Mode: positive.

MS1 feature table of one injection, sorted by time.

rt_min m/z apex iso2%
17.48 629.571 4.3e1 -
17.48 642.588 3.4e1 -
17.48 686.452 2.8e1 -
17.48 512.513 2.6e1 -
17.48 391.284 2.2e1 -
17.48 504.449 1.9e1 -
17.49 659.622 4.8e1 -
17.49 665.652 3.8e1 -
17.49 583.595 3.8e1 -
17.49 547.503 3.5e1 -
17.49 541.553 2.5e1 -
17.49 532.493 2.4e1 -
17.49 514.548 2.0e1 -
17.49 483.466 1.5e1 -
17.50 574.534 5.0e1 -
17.50 589.544 4.8e1 -
17.50 657.607 3.8e1 -
17.50 712.668 3.7e1 -
17.50 685.457 3.3e1 -
17.50 124.091 1.4e1 -
17.50 778.717 1.3e1 -
17.50 670.611 5.1e1 -
17.50 535.499 4.4e1 -
17.50 668.679 3.8e1 -
17.50 545.485 3.0e1 -
17.50 597.517 3.0e1 -
17.51 399.306 2.0e1 -
17.51 215.128 1.3e1 -
17.52 661.485 4.7e1 -
17.52 549.513 4.5e1 -
17.52 508.483 3.9e1 -
17.52 523.506 3.2e1 -
17.52 521.478 3.1e1 -
17.52 406.341 3.0e1 -
17.52 625.551 2.6e1 -
17.52 738.700 2.1e1 -
17.52 371.284 1.8e1 -
17.52 438.393 1.7e1 -
17.52 304.982 1.4e1 -
17.53 710.683 3.9e1 -
17.53 217.111 3.3e1 -
17.53 546.487 3.2e1 -
17.53 273.171 2.3e1 -
17.54 614.564 5.1e1 -
17.54 641.568 3.7e1 -
17.54 597.621 3.4e1 -
17.54 611.528 2.2e1 -
17.54 495.473 1.6e1 -
17.54 407.344 1.4e1 -
17.54 366.326 1.3e1 -
17.55 537.517 3.2e1 -
17.55 313.241 3.2e1 -
17.55 494.466 2.6e1 -
17.56 524.514 5.2e1 -
17.56 548.517 4.9e1 -
17.56 560.520 4.3e1 -
17.56 643.582 4.1e1 -
17.56 493.452 2.0e1 -
17.56 707.654 2.8e1 -
17.56 112.090 2.6e1 -
17.56 555.562 2.4e1 -
17.56 415.302 2.0e1 -
17.57 603.564 4.9e1 -
17.57 539.538 4.0e1 -
17.57 551.536 3.5e1 -
17.57 599.538 3.5e1 -
17.57 668.601 3.2e1 -
17.57 201.237 3.0e1 -
17.57 699.642 2.5e1 -
17.57 339.349 1.7e1 -
17.57 512.406 1.5e1 -
17.57 516.453 1.4e1 -
17.58 589.546 5.1e1 -
17.58 562.530 5.1e1 -
17.58 100.114 5.0e1 -
17.58 599.523 4.3e1 -
17.58 730.683 3.3e1 -
17.58 724.701 2.8e1 -
17.58 773.725 2.5e1 -
17.58 527.539 1.9e1 -
17.58 480.450 1.9e1 -
17.58 147.938 1.3e1 -
17.59 401.292 4.5e1 -
17.59 102.130 3.7e1 -
17.59 558.493 3.3e1 -
17.59 459.332 1.8e1 -
17.60 487.377 3.0e1 -
17.60 506.466 2.8e1 -
17.60 385.297 2.8e1 -
17.60 625.649 2.5e1 -
17.60 326.883 2.1e1 -
17.61 686.643 5.2e1 -
17.61 656.596 4.2e1 -
17.61 129.992 3.8e1 -
17.61 685.443 3.0e1 -
17.61 489.339 2.9e1 -
17.61 484.493 1.9e1 -
17.61 147.991 1.5e1 -
17.61 664.470 1.3e1 -
17.61 445.315 3.5e1 -
17.61 430.919 3.2e1 -
17.61 583.598 3.1e1 -
17.61 542.566 2.2e1 -
17.61 653.691 2.0e1 -
17.61 511.509 2.0e1 -
17.62 659.625 4.5e1 -
17.62 673.626 4.2e1 -
17.62 700.658 4.2e1 -
17.62 695.684 3.8e1 -
17.62 535.506 3.6e1 -
17.62 670.633 3.5e1 -
17.62 719.578 3.0e1 -
17.62 217.108 2.9e1 -
17.62 401.946 2.6e1 -
17.62 371.277 2.2e1 -
17.62 478.440 1.9e1 -
17.63 524.521 3.8e1 -
17.63 726.668 2.7e1 -
17.63 766.731 2.7e1 -
17.63 566.887 2.3e1 -
17.64 702.667 4.9e1 -
17.64 639.582 4.7e1 -
17.64 642.585 4.5e1 -
17.64 751.521 4.2e1 -
17.64 698.652 4.2e1 -
17.64 627.563 3.6e1 -
17.64 242.930 2.3e1 -
17.64 525.523 2.2e1 -
17.64 494.474 2.1e1 -
17.64 341.274 1.8e1 -
17.65 629.570 4.6e1 -
17.65 710.671 3.8e1 -
17.65 768.694 3.0e1 -
17.65 313.246 2.5e1 -
17.65 701.688 2.3e1 -
17.66 575.519 4.6e1 -
17.66 653.585 3.5e1 -
17.66 738.703 3.3e1 -
17.66 512.510 3.0e1 -
17.66 399.313 2.1e1 -
17.66 498.908 1.9e1 -
17.67 574.531 4.9e1 -
17.67 726.678 3.8e1 -
17.67 612.553 3.7e1 -
17.67 406.335 3.2e1 -
17.67 443.343 2.2e1 -
17.67 542.573 2.0e1 -
17.67 763.728 1.4e1 -
17.67 563.531 5.0e1 -
17.67 525.510 3.0e1 -
17.67 584.509 2.7e1 -
17.67 424.369 1.6e1 -
17.68 560.517 4.7e1 -
17.68 313.236 3.1e1 -
17.68 410.355 2.0e1 -
17.68 505.447 2.0e1 -
17.68 459.358 1.4e1 -
17.69 385.303 2.7e1 -
17.69 498.503 2.2e1 -
17.70 577.538 5.0e1 -
17.70 675.646 4.7e1 -
17.70 572.505 3.8e1 -
17.70 553.542 3.7e1 -
17.70 519.471 2.8e1 -
17.70 504.450 2.4e1 -
17.70 170.098 1.4e1 -
17.70 513.529 1.1e1 -
17.71 535.499 3.9e1 -
17.71 527.530 2.3e1 -
17.71 261.138 2.0e1 -
17.71 341.266 1.8e1 -
17.72 657.609 5.0e1 -
17.72 686.659 4.7e1 -
17.72 526.535 4.2e1 -
17.72 732.700 4.2e1 -
17.72 385.294 3.2e1 -
17.72 508.479 3.0e1 -
17.72 570.595 3.0e1 -
17.72 331.210 1.6e1 -
17.72 136.027 1.6e1 -
17.72 548.521 4.7e1 -
17.72 716.681 4.4e1 -
17.72 559.497 3.2e1 -
17.72 505.454 2.2e1 -
17.72 491.431 2.1e1 -
17.72 518.473 2.1e1 -
17.73 656.601 5.1e1 -
17.73 522.505 4.1e1 -
17.73 413.273 3.3e1 -
17.73 683.643 3.1e1 -
17.73 542.565 3.0e1 -
17.73 558.501 2.6e1 -
17.73 555.574 2.4e1 -
17.73 765.526 2.1e1 -
17.73 494.470 2.1e1 -
17.73 707.486 1.9e1 -
17.74 512.519 3.4e1 -
17.74 532.486 2.6e1 -
17.74 339.349 1.7e1 -
17.74 875.707 1.6e1 -
17.75 553.555 4.6e1 -
17.75 655.588 4.5e1 -
17.75 539.537 4.2e1 -
17.75 669.602 4.1e1 -
17.75 694.706 3.7e1 -
17.75 689.680 3.2e1 -
17.75 703.695 2.6e1 -
17.75 543.451 2.4e1 -
17.75 569.484 2.1e1 -
17.75 500.513 1.7e1 -
17.75 748.561 1.4e1 -
17.76 673.631 4.9e1 -
17.76 549.515 4.7e1 -
17.76 537.520 4.2e1 -
17.76 640.578 3.5e1 -
17.76 532.475 2.5e1 -
17.76 667.701 2.1e1 -
17.76 708.509 2.0e1 -
17.76 479.434 1.9e1 -
17.76 396.334 1.5e1 -
17.77 659.620 4.7e1 -
17.77 534.500 4.3e1 -
17.77 546.498 4.0e1 -
17.77 551.527 3.9e1 -
17.77 585.507 3.7e1 -
17.77 665.680 3.7e1 -
17.77 545.479 2.9e1 -
17.77 406.337 2.4e1 -
17.77 485.395 1.6e1 -
17.77 483.463 1.6e1 -
17.78 510.504 4.4e1 -
17.78 627.549 4.3e1 -
17.78 145.988 3.9e1 -
17.78 533.481 3.4e1 -
17.78 489.426 1.7e1 -
17.78 655.600 5.1e1 -
17.78 671.621 4.0e1 -
17.79 541.544 2.6e1 -
17.79 106.089 2.2e1 -
17.79 493.452 2.0e1 -
17.81 694.627 3.1e1 -
17.82 313.909 5.0e1 -
17.82 103.509 4.6e1 -
17.82 407.801 3.1e1 -
17.83 246.875 4.5e1 -
17.83 360.817 3.0e1 -
17.83 159.967 4.7e1 -
17.83 341.913 2.7e1 -
17.83 195.997 2.7e1 -
17.84 283.911 2.5e1 -
17.84 163.993 2.3e1 -
17.86 214.897 2.9e1 -
17.86 446.728 2.7e1 -
17.86 430.735 1.6e1 -
17.86 477.723 1.3e1 -
17.87 117.937 2.1e1 -
17.87 131.975 1.4e1 -
17.87 143.046 1.2e1 -
17.88 396.746 4.8e1 -
17.88 217.868 3.1e1 -
17.89 133.934 4.7e1 -
17.89 174.960 4.4e1 -
17.89 354.835 3.3e1 -
17.89 413.751 2.3e1 -
17.89 166.991 1.7e1 -
17.89 215.887 1.3e1 -
17.89 293.862 3.2e1 -
17.89 294.863 2.9e1 -
17.89 360.808 1.7e1 -
17.89 488.736 1.3e1 -
17.90 270.895 5.1e1 -
17.90 359.823 1.3e1 -
17.91 153.987 3.1e1 -
17.91 108.962 1.4e1 -
17.91 257.899 1.1e1 -
17.91 112.518 1.1e1 -
17.92 199.985 4.8e1 -
17.92 126.966 3.9e1 -
17.92 434.722 2.3e1 -
17.92 129.958 2.3e1 -
17.93 109.022 2.5e1 -
17.94 300.903 2.6e1 -
17.94 130.014 1.8e1 -
17.94 204.978 1.1e1 -
17.94 156.976 4.6e1 -
17.94 127.967 2.0e1 -
17.94 102.019 1.6e1 -
17.94 122.969 1.0e1 -
17.95 153.006 1.6e1 -
17.95 143.045 1.4e1 -
17.96 110.521 3.9e1 -
17.96 144.987 2.9e1 -
17.96 155.992 2.8e1 -
17.96 160.966 1.3e1 -
17.97 259.891 4.6e1 -
17.97 138.997 2.2e1 -
17.97 185.923 1.9e1 -
17.98 512.829 2.8e1 -
17.98 117.940 2.8e1 -
17.98 146.981 2.4e1 -
17.98 201.003 1.9e1 -
17.98 230.887 1.8e1 -
17.98 130.011 1.4e1 -
17.98 138.969 1.1e1 -
17.99 304.896 3.9e1 -
17.99 131.973 2.6e1 -
17.99 109.024 1.5e1 -
18.00 262.863 3.2e1 -
18.00 247.875 1.9e1 -
18.00 206.436 1.1e1 -
18.00 125.471 9.1e0 -
18.00 270.885 2.6e1 -
18.00 480.720 2.4e1 -
18.00 102.015 1.6e1 -
18.00 187.966 1.3e1 -
18.00 364.800 1.2e1 -
18.01 494.819 3.0e1 -
18.01 509.722 1.9e1 -
18.01 131.933 1.8e1 -
18.01 127.458 1.6e1 -
18.01 148.474 1.2e1 -
18.02 238.379 1.4e1 -
18.02 124.956 1.2e1 -
18.03 259.894 4.8e1 -
18.03 153.000 1.7e1 -
18.03 109.022 1.5e1 -
18.03 109.972 8.8e0 -
18.04 180.991 1.9e1 -
18.04 112.521 1.0e1 -
18.05 144.990 2.6e1 -
18.05 185.922 1.7e1 -
18.05 141.002 1.2e1 -
18.05 223.992 9.1e0 -
18.06 361.801 1.9e1 -
18.06 218.876 1.8e1 -
18.06 301.884 1.6e1 -
18.06 451.785 1.5e1 -
18.07 238.375 1.4e1 -
18.07 242.892 1.2e1 -
18.07 507.725 1.2e1 -
18.09 244.874 3.3e1 -
18.09 136.465 2.0e1 -
18.09 151.954 9.2e0 -
18.10 259.890 4.1e1 -
18.10 318.798 3.0e1 -
18.10 276.902 2.9e1 -
18.10 285.898 2.0e1 -
18.11 263.869 4.5e1 -
18.11 512.827 2.4e1 -
18.11 127.460 1.3e1 -
18.11 112.015 2.0e1 -
18.12 127.967 1.4e1 -
18.13 406.800 1.4e1 -
18.14 244.877 3.1e1 -
18.14 147.970 2.6e1 -
18.14 525.715 1.0e1 -
18.15 158.009 1.5e1 -
18.15 261.887 1.1e1 -
18.16 139.023 1.0e1 -
18.16 242.897 1.1e1 -
18.18 509.733 2.0e1 -
18.18 481.732 1.0e1 -
18.18 365.789 1.0e1 -
18.19 260.885 2.2e1 -
18.20 115.970 4.1e1 -
18.20 156.971 2.0e1 -
18.21 110.521 1.1e1 -
18.22 480.722 2.0e1 -
18.22 361.805 1.2e1 -
18.22 140.967 2.6e1 -
18.22 100.511 1.8e1 -
18.22 193.931 1.6e1 -
18.23 597.633 9.1e0 -
18.24 256.898 1.8e1 -
18.24 112.017 1.3e1 -
18.24 108.964 1.1e1 -
18.25 145.939 5.0e1 -
18.26 115.968 3.0e1 -
18.26 218.875 1.7e1 -
18.26 248.875 1.4e1 -
18.27 112.964 2.7e1 -
18.27 261.873 1.3e1 -
18.28 291.869 1.4e1 -
18.30 156.971 1.6e1 -
18.30 151.956 1.1e1 -
18.31 303.887 1.6e1 -
18.31 256.892 1.5e1 -
18.31 112.019 1.2e1 -
18.32 318.806 1.8e1 -
18.33 111.024 2.0e1 -
18.33 420.786 8.4e0 -
18.34 163.944 1.2e1 -
18.34 235.880 1.2e1 -
18.35 263.872 3.0e1 -
18.35 140.954 1.2e1 -
18.36 241.887 2.3e1 -
18.36 235.868 1.4e1 -
18.37 140.996 1.1e1 -
18.38 363.796 2.0e1 -
18.38 102.015 1.1e1 -
